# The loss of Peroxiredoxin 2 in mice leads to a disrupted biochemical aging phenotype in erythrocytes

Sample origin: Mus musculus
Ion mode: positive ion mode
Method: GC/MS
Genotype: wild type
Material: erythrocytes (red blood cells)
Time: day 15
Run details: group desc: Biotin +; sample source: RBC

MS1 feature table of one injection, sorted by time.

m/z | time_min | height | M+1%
149.0 | 16.27 | 1.1e5 | -
145.2 | 16.27 | 7.5e4 | -
279.5 | 16.27 | 6.5e4 | -
354.9 | 16.28 | 9.2e4 | -
280.0 | 16.28 | 7.3e4 | -
284.2 | 16.28 | 7.3e4 | -
117.0 | 16.28 | 6.1e4 | -
266.0 | 16.29 | 6.7e4 | -
118.9 | 16.29 | 9.0e4 | -
197.2 | 16.29 | 7.1e4 | -
269.2 | 16.29 | 6.0e4 | -
250.9 | 16.29 | 8.2e4 | -
97.1 | 16.29 | 7.8e4 | -
324.4 | 16.29 | 5.9e4 | -
280.3 | 16.30 | 1.1e5 | -
326.1 | 16.30 | 7.9e4 | -
163.1 | 16.30 | 7.6e4 | -
149.3 | 16.30 | 7.5e4 | -
204.2 | 16.30 | 6.8e4 | -
401.0 | 16.31 | 8.0e4 | -
179.1 | 16.31 | 7.5e4 | -
132.3 | 16.31 | 9.5e4 | -
203.3 | 16.31 | 6.3e4 | -
340.4 | 16.31 | 8.6e4 | -
431.2 | 16.31 | 6.0e4 | -
403.1 | 16.31 | 5.9e4 | -
253.1 | 16.32 | 9.8e4 | -
205.6 | 16.33 | 1.6e5 | -
266.3 | 16.33 | 6.8e4 | -
177.1 | 16.34 | 1.0e5 | -
165.0 | 16.34 | 6.2e4 | -
355.1 | 16.34 | 1.5e5 | -
430.2 | 16.34 | 6.5e4 | -
195.1 | 16.34 | 6.3e4 | -
219.1 | 16.34 | 6.9e4 | -
95.4 | 16.35 | 9.4e4 | -
265.6 | 16.35 | 7.3e4 | -
279.6 | 16.35 | 8.2e4 | -
71.0 | 16.36 | 6.4e4 | -
356.4 | 16.36 | 6.9e4 | -
401.2 | 16.36 | 6.8e4 | -
133.2 | 16.36 | 1.8e5 | -
190.6 | 16.36 | 1.0e5 | -
251.1 | 16.37 | 8.8e4 | -
204.1 | 16.37 | 8.3e4 | -
189.3 | 16.37 | 6.9e4 | -
131.0 | 16.37 | 6.3e4 | -
265.4 | 16.38 | 9.1e4 | -
356.0 | 16.38 | 8.9e4 | -
279.2 | 16.38 | 8.1e4 | -
249.1 | 16.38 | 9.9e4 | -
192.8 | 16.39 | 1.5e5 | -
340.1 | 16.39 | 9.2e4 | -
128.9 | 16.39 | 1.6e5 | -
81.1 | 16.39 | 7.8e4 | -
328.2 | 16.39 | 7.1e4 | -
325.1 | 16.39 | 1.7e5 | -
95.1 | 16.40 | 1.3e5 | -
310.5 | 16.40 | 1.2e5 | -
310.0 | 16.40 | 1.1e5 | -
55.1 | 16.40 | 9.6e4 | -
415.1 | 16.40 | 8.3e4 | -
57.1 | 16.40 | 6.1e4 | -
129.6 | 16.40 | 6.1e4 | -
98.1 | 16.40 | 6.0e4 | -
116.2 | 16.40 | 6.6e4 | -
204.9 | 16.41 | 1.2e5 | -
269.3 | 16.41 | 6.3e4 | -
149.2 | 16.41 | 8.5e4 | -
176.9 | 16.41 | 6.9e4 | -
417.2 | 16.41 | 6.2e4 | -
134.5 | 16.41 | 5.9e4 | -
430.2 | 16.42 | 7.3e4 | -
309.2 | 16.43 | 8.6e4 | -
197.1 | 16.43 | 6.7e4 | -
203.7 | 16.43 | 6.2e4 | -
325.1 | 16.43 | 1.7e5 | -
205.4 | 16.43 | 1.5e5 | -
280.3 | 16.43 | 1.5e5 | -
71.4 | 16.43 | 7.4e4 | -
177.1 | 16.44 | 9.7e4 | -
253.1 | 16.44 | 6.5e4 | -
194.0 | 16.44 | 8.3e4 | -
476.1 | 16.44 | 6.5e4 | -
210.2 | 16.44 | 6.4e4 | -
193.2 | 16.46 | 2.5e5 | -
89.0 | 16.46 | 6.4e4 | -
269.0 | 16.46 | 1.1e5 | -
59.0 | 16.46 | 9.0e4 | -
295.2 | 16.46 | 6.2e4 | -
119.1 | 16.46 | 9.6e4 | -
264.8 | 16.47 | 9.1e4 | -
149.2 | 16.47 | 8.2e4 | -
135.1 | 16.48 | 1.2e5 | -
146.2 | 16.48 | 8.8e4 | -
145.6 | 16.48 | 6.8e4 | -
355.6 | 16.48 | 6.7e4 | -
327.0 | 16.49 | 1.6e5 | -
132.4 | 16.49 | 8.7e4 | -
279.0 | 16.49 | 6.2e4 | -
